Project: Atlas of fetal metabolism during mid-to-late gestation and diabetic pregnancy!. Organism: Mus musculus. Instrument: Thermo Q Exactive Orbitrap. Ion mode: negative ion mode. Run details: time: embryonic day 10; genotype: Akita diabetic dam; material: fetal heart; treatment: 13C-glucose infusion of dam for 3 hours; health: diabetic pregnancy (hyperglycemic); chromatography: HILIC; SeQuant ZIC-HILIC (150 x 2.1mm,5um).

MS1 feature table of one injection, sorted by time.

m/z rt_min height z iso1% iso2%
210.0028 6.75 6.6e4 - - -
212.0548 6.75 3.8e4 - - -
378.0801 6.75 3.7e4 - - -
197.9563 6.75 2.6e4 - - -
127.0244 6.80 3.4e5 - - -
98.9757 6.80 1.2e5 - - -
98.9913 6.80 6.6e4 - - -
191.0656 6.80 6.3e4 - - -
347.1011 6.80 5.8e4 - - -
346.0696 6.80 4.1e4 - - -
161.8407 6.80 3.5e4 - - -
174.9625 6.80 2.6e4 - - -
98.9688 6.86 1.0e5 - - -
286.8785 6.86 8.2e4 - - -
132.0649 6.86 6.7e4 - - -
288.8755 6.86 5.9e4 - - -
167.0447 6.86 3.5e4 - - -
250.0585 6.86 3.0e4 - - -
572.0768 6.86 2.7e4 - - -
280.1023 6.91 4.2e5 1 32 20
96.9777 6.91 2.6e5 - - -
286.1225 6.91 2.5e5 - - -
247.0390 6.91 1.5e5 1 20 -
100.9693 6.91 8.2e4 - - -
283.1124 6.91 7.0e4 - - -
250.0489 6.91 4.4e4 - - -
259.0503 6.91 4.0e4 - - -
693.9975 6.91 2.9e4 - - -
251.0525 6.91 2.8e4 - - -
837.3353 6.91 2.7e4 - - -
202.9687 6.91 1.9e4 - - -
220.9362 6.97 2.3e5 - - -
96.9654 6.97 2.2e5 - - -
257.0532 6.97 1.5e5 - - -
98.9539 6.97 1.3e5 - - -
326.0631 6.97 1.1e5 - - -
263.0740 6.97 8.7e4 - - -
321.0475 6.97 7.6e4 - - -
290.0870 6.97 7.2e4 - - -
118.0621 6.97 6.7e4 - - -
189.0865 6.97 6.2e4 - - -
838.0004 6.97 4.8e4 - - -
258.0564 6.97 4.6e4 - - -
126.9018 6.97 3.4e4 - - -
129.8912 6.97 3.2e4 - - -
265.0703 6.97 3.0e4 - - -
253.1020 6.97 3.0e4 - - -
108.9181 6.97 2.4e4 - - -
128.8989 6.97 2.1e4 - - -
286.9677 6.97 2.1e4 - - -
308.0972 7.01 5.3e5 1 16 -
154.0258 7.01 3.5e5 - - -
96.9713 7.01 2.8e5 - - -
288.1186 7.01 2.4e5 - - -
156.0229 7.01 1.4e5 - - -
250.0918 7.01 9.8e4 - - -
311.1070 7.01 9.4e4 - - -
184.0598 7.01 9.0e4 - - -
344.0735 7.01 6.9e4 - - -
160.0598 7.01 6.7e4 - - -
258.9760 7.01 6.3e4 - - -
286.0686 7.01 6.3e4 - - -
303.9781 7.01 5.8e4 - - -
256.1122 7.01 5.5e4 - - -
112.0135 7.01 4.7e4 - - -
355.9821 7.01 4.3e4 - - -
329.4809 7.01 3.9e4 - - -
114.0292 7.01 3.2e4 - - -
96.9785 7.07 4.2e5 - - -
74.9385 7.07 4.1e5 - - -
218.9392 7.07 3.7e5 - - -
142.9711 7.07 2.3e5 - - -
96.9426 7.07 2.1e5 - - -
140.9740 7.07 2.1e5 - - -
195.9744 7.07 1.8e5 - - -
193.9773 7.07 1.5e5 - - -
87.9710 7.07 1.4e5 - - -
182.0476 7.07 1.3e5 - - -
72.0075 7.07 1.3e5 - - -
190.5326 7.07 1.0e5 - - -
197.9714 7.07 9.3e4 - - -
118.0359 7.07 9.1e4 - - -
89.9680 7.07 8.2e4 - - -
144.9681 7.07 7.7e4 - - -
96.9732 7.07 6.3e4 - - -
301.9810 7.07 6.2e4 - - -
123.9475 7.07 5.7e4 - - -
125.9446 7.07 5.6e4 - - -
356.9810 7.07 5.2e4 - - -
246.9809 7.07 4.5e4 - - -
292.0881 7.07 4.5e4 - - -
354.9836 7.07 4.5e4 - - -
330.4797 7.07 4.3e4 - - -
836.0040 7.07 3.1e4 - - -
331.4778 7.07 2.9e4 - - -
96.9579 7.12 3.4e5 - - -
96.9790 7.12 2.7e5 - - -
214.9471 7.12 1.9e5 - - -
96.9808 7.12 1.6e5 - - -
96.9741 7.12 1.4e5 - - -
